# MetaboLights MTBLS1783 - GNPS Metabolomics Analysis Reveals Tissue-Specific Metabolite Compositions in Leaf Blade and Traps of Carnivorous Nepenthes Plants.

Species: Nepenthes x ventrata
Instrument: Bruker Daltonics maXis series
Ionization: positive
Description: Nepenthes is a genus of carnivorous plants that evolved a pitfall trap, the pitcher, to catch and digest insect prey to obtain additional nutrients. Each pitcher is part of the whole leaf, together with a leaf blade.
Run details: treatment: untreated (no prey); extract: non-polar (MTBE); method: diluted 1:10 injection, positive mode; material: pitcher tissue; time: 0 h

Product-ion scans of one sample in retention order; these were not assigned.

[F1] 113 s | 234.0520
55.9337 = 23%
70.9602 = 19%
72.9369 = 51%
90.9491 = 30%
130.9803 = 25%
131.9521 = 32%
132.9581 = 100%
142.9528 = 20%
148.9885 = 18%
150.9676 = 63%
163.9748 = 19%
167.9722 = 33%
175.0033 = 18%
191.9948 = 25%

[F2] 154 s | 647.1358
112.0475 = 5%
123.0441 = 53%
127.0406 = 4%
139.0384 = 100%
140.0428 = 4%
151.0415 = 9%
152.1142 = 4%
153.0164 = 13%
177.0527 = 18%
205.0481 = 9%
273.0732 = 8%
323.0583 = 4%
357.0624 = 13%
521.1050 = 5%

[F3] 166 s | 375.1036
95.0089 = 8%
137.0919 = 8%
155.0479 = 7%
167.0707 = 11%
171.0664 = 11%
211.0386 = 6%
233.8619 = 6%
235.0915 = 7%
288.0793 = 13%
300.1205 = 5%
302.0559 = 8%
307.0570 = 6%
319.1143 = 5%
375.1039 = 100%

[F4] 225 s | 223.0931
90.8995 = 10%
91.0541 = 61%
103.0553 = 8%
111.0426 = 13%
117.0637 = 11%
121.0289 = 19%
121.0404 = 30%
122.0310 = 9%
131.0481 = 7%
137.0232 = 7%
149.0233 = 100%
150.0262 = 29%
163.0394 = 11%
167.0301 = 14%

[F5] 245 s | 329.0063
80.9835 = 12%
87.0462 = 9%
95.0489 = 9%
98.9839 = 100%
116.9704 = 13%
116.9935 = 8%
158.0983 = 11%
194.9324 = 8%
222.0979 = 11%
256.1276 = 8%
260.9211 = 5%
313.2155 = 8%
327.1384 = 9%

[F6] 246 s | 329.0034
46.0639 = 6%
97.0425 = 8%
98.9836 = 100%
99.0413 = 6%
106.0638 = 7%
137.1090 = 6%
143.0890 = 11%
158.0991 = 15%
174.9907 = 14%
179.1443 = 10%
189.1284 = 9%
219.0940 = 8%
295.1466 = 9%
301.1661 = 10%

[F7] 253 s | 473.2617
59.0607 = 100%
82.9439 = 11%
90.9762 = 11%
120.0870 = 11%
177.1322 = 19%
220.8889 = 10%
244.9568 = 7%
326.7689 = 5%
373.7729 = 7%
406.8248 = 7%
438.1784 = 14%

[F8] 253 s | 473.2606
59.0609 = 100%
60.0562 = 11%
64.9787 = 14%
99.0431 = 12%
131.0731 = 12%
352.2235 = 7%
428.7840 = 5%

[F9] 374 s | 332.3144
56.0494 = 10%
58.0652 = 8%
60.0434 = 9%
80.9727 = 8%
88.0777 = 16%
98.0943 = 8%
98.9835 = 12%
252.2732 = 5%
332.3154 = 100%

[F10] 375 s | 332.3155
57.0700 = 20%
69.0528 = 12%
74.0617 = 20%
88.0769 = 21%
89.0785 = 12%
91.0546 = 9%
100.0517 = 10%
118.0865 = 12%
122.0821 = 6%
149.1343 = 6%
273.1108 = 11%
284.2921 = 20%
285.3007 = 8%
332.3160 = 100%

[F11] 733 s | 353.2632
55.0195 = 9%
67.0596 = 8%
80.9483 = 8%
86.0955 = 25%
86.1203 = 9%
90.9759 = 12%
91.0538 = 21%
163.0738 = 7%
222.0893 = 9%
353.2668 = 100%

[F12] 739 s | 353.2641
45.0313 = 12%
56.9576 = 6%
70.9309 = 4%
80.9521 = 7%
86.0948 = 10%
90.9815 = 10%
91.0538 = 22%
97.0630 = 8%
149.1346 = 5%
166.0885 = 4%
240.0686 = 9%
247.1419 = 3%
353.2648 = 100%
